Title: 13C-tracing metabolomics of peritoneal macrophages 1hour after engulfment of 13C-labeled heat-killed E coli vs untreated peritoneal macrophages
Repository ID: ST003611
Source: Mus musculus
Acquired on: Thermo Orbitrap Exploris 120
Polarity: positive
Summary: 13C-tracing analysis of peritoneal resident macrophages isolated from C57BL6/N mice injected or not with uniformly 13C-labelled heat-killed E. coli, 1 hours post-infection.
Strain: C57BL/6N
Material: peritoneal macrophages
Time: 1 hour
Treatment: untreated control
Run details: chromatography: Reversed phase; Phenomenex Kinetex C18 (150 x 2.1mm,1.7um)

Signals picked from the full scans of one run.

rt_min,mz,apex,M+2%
2.26,101.071,8.7e5,-
2.26,99.056,7.2e5,-
2.26,112.087,7.1e5,-
2.26,153.114,5.5e5,-
2.26,110.522,4.2e5,-
2.26,99.092,3.1e5,-
2.26,84.064,1.6e5,-
2.26,523.805,1.6e5,-
2.26,129.066,1.6e5,-
2.26,114.066,1.5e5,-
2.26,142.098,1.1e5,-
2.26,684.976,1.0e5,-
2.26,114.103,1.0e5,-
2.26,321.204,1.0e5,-
2.26,521.327,9.9e4,-
2.26,321.240,9.1e4,-
2.26,99.014,9.0e4,-
2.26,178.068,7.5e4,-
2.26,504.270,7.5e4,-
2.26,327.289,7.1e4,-
2.26,90.009,7.0e4,-
2.27,407.183,4.4e5,-
2.27,501.792,1.3e5,-
2.27,385.201,1.2e5,-
2.27,427.267,1.0e5,-
2.27,400.765,6.7e4,-
2.27,383.277,5.7e4,-
2.27,333.146,4.6e5,-
2.27,311.164,3.7e5,-
2.27,197.154,3.4e5,-
2.27,319.224,2.7e5,-
2.27,272.222,1.6e5,-
2.27,537.166,8.2e4,-
2.27,279.093,7.6e4,-
2.27,211.169,6.6e4,-
2.27,554.393,6.5e4,-
2.27,537.536,6.0e4,-
2.27,726.505,5.9e4,-
2.28,470.369,1.9e5,-
2.28,537.395,1.4e5,-
2.28,475.324,1.4e5,-
2.28,660.485,1.0e5,-
2.28,514.395,8.5e4,-
2.28,393.740,8.5e4,-
2.28,857.587,7.8e4,-
2.28,369.367,6.8e4,-
2.28,209.154,8.3e5,-
2.28,271.227,2.5e5,-
2.28,431.298,1.9e5,-
2.28,426.343,1.8e5,-
2.28,419.183,1.5e5,-
2.28,414.228,1.4e5,-
2.28,442.259,8.9e4,-
2.28,434.305,8.7e4,-
2.28,860.616,5.8e4,-
2.29,387.272,3.7e5,-
2.29,238.217,1.6e5,-
2.29,444.405,1.1e5,-
2.29,809.651,6.0e4,-
2.29,243.136,9.0e5,-
2.29,661.959,4.5e5,-
2.29,343.246,4.2e5,-
2.29,659.482,3.3e5,-
2.29,382.316,2.1e5,-
2.29,207.138,1.3e5,-
2.29,321.264,1.3e5,-
2.29,773.529,1.1e5,-
2.29,284.162,8.7e4,-
2.29,802.536,6.0e4,-
2.29,753.054,6.0e4,-
2.29,299.219,3.7e5,-
2.29,664.437,1.8e5,-
2.29,338.290,1.8e5,-
2.29,111.522,1.8e5,-
2.29,447.347,1.2e5,-
2.29,277.237,1.1e5,-
2.29,294.264,1.1e5,-
2.29,159.969,1.0e5,-
2.29,393.221,1.0e5,-
2.29,211.109,9.6e4,-
2.29,112.520,7.8e4,-
2.29,353.293,7.4e4,-
2.29,741.560,6.5e4,-
2.29,181.159,6.3e4,-
2.29,798.598,5.8e4,-
2.30,289.154,4.7e5,-
2.30,241.177,2.5e5,-
2.30,219.196,1.1e5,-
2.30,312.230,9.6e4,-
2.30,136.022,7.1e4,-
2.30,105.043,6.9e4,-
2.30,377.266,6.1e4,-
2.30,200.201,2.6e5,-
2.30,115.087,1.6e5,-
2.30,87.055,9.6e4,-
2.30,343.225,8.5e4,-
2.30,119.082,7.8e4,-
2.30,552.270,7.8e4,-
2.30,221.117,7.7e4,-
2.30,111.075,7.3e4,-
